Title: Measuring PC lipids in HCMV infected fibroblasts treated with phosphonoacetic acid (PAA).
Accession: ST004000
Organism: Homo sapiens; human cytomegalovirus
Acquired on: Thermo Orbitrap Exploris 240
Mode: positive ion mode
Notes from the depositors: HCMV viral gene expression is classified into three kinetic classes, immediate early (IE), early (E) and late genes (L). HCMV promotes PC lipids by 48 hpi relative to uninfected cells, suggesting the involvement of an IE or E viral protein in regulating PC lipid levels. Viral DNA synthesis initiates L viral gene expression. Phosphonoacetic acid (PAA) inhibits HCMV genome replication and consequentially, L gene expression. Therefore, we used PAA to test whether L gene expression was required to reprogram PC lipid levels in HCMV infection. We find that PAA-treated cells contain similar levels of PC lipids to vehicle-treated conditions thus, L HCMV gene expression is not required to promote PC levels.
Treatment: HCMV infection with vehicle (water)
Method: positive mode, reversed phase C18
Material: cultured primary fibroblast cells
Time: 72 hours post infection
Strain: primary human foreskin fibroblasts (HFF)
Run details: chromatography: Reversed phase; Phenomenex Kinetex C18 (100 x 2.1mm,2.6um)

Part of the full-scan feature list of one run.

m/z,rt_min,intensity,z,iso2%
482.360,4.96,6.7e5,1,9
672.525,4.96,1.6e5,-,-
556.397,4.96,1.1e5,-,-
255.232,4.96,1.1e5,-,-
548.386,4.96,9.2e4,-,-
411.308,4.97,3.9e5,1,-
367.336,4.97,2.3e5,-,-
300.290,4.97,1.2e5,-,-
629.502,4.97,9.2e4,-,-
534.370,4.97,7.3e4,-,-
305.247,4.99,6.7e5,1,-
385.346,4.99,3.7e5,1,-
576.417,4.99,3.6e5,-,-
470.812,4.99,2.7e5,-,-
464.313,4.99,1.9e5,1,-
406.368,4.99,1.6e5,-,-
287.237,4.99,1.0e5,-,-
654.434,4.99,8.3e4,-,-
279.093,4.99,6.9e4,-,-
427.303,5.00,4.1e5,-,-
584.473,5.00,2.6e5,1,-
371.101,5.00,1.6e5,-,-
315.138,5.00,1.2e5,-,-
377.266,5.00,1.1e5,-,-
392.352,5.00,8.3e4,-,-
364.321,5.00,7.7e4,-,-
677.538,5.00,7.6e4,-,-
566.888,5.00,6.5e4,-,-
346.274,5.00,6.5e4,-,-
381.298,5.02,4.1e5,1,-
219.174,5.02,2.9e5,-,-
628.499,5.02,2.6e5,-,-
259.242,5.02,1.9e5,-,-
501.340,5.02,1.2e5,-,-
428.373,5.02,1.2e5,-,-
389.326,5.02,1.0e5,-,-
554.176,5.02,9.9e4,-,-
560.871,5.02,9.4e4,-,-
376.342,5.02,8.0e4,-,-
378.336,5.02,6.8e4,-,-
327.230,5.02,6.7e4,-,-
355.070,5.04,1.7e5,-,-
387.311,5.04,1.4e5,-,-
475.297,5.04,1.3e5,-,-
326.378,5.04,9.8e4,-,-
587.309,5.04,6.9e4,-,-
278.245,5.05,6.6e5,1,-
532.339,5.05,4.1e5,1,-
540.447,5.05,2.8e5,1,-
654.332,5.05,1.6e5,-,-
676.454,5.05,9.7e4,-,-
374.363,5.05,8.1e4,-,-
674.415,5.05,7.8e4,-,-
356.352,5.05,7.7e4,-,-
329.248,5.05,7.3e4,-,-
536.371,5.05,7.0e4,-,-
508.376,5.07,4.3e5,1,-
562.402,5.07,2.8e5,1,-
694.465,5.07,1.6e5,-,-
637.306,5.07,9.8e4,-,-
283.225,5.07,9.2e4,-,-
399.308,5.08,3.2e5,1,-
511.519,5.08,2.6e5,1,-
554.322,5.08,1.5e5,-,-
577.421,5.08,1.3e5,-,-
774.594,5.08,1.1e5,-,-
663.522,5.08,1.1e5,-,-
315.337,5.08,6.8e4,-,-
496.420,5.10,2.7e5,1,-
531.853,5.10,8.5e4,-,-
348.287,5.10,6.7e4,-,-
504.306,5.12,5.3e5,-,-
326.305,5.12,4.5e5,1,-
258.270,5.12,3.2e5,-,-
508.339,5.12,2.3e5,-,-
251.047,5.12,2.2e5,-,-
898.396,5.12,1.0e5,-,-
394.353,5.12,6.7e4,-,-
526.288,5.13,3.1e5,-,-
481.889,5.13,2.4e5,-,-
574.386,5.13,9.6e4,-,-
343.211,5.13,9.0e4,-,-
444.424,5.13,8.3e4,-,-
506.360,5.13,8.1e4,-,-
244.227,5.13,8.0e4,-,-
467.837,5.15,2.9e5,-,-
432.405,5.15,2.9e5,-,-
453.785,5.15,2.0e5,-,-
485.811,5.15,1.7e5,-,-
471.796,5.15,1.5e5,-,-
433.408,5.15,1.4e5,-,-
274.274,5.15,1.0e5,-,-
428.384,5.15,7.8e4,-,-
352.897,5.15,6.7e4,-,-
390.358,5.16,4.0e5,1,-
686.541,5.16,2.7e5,-,-
546.353,5.16,2.7e5,-,-
239.237,5.16,2.5e5,-,-
257.248,5.16,2.3e5,-,-
452.394,5.16,1.9e5,-,-
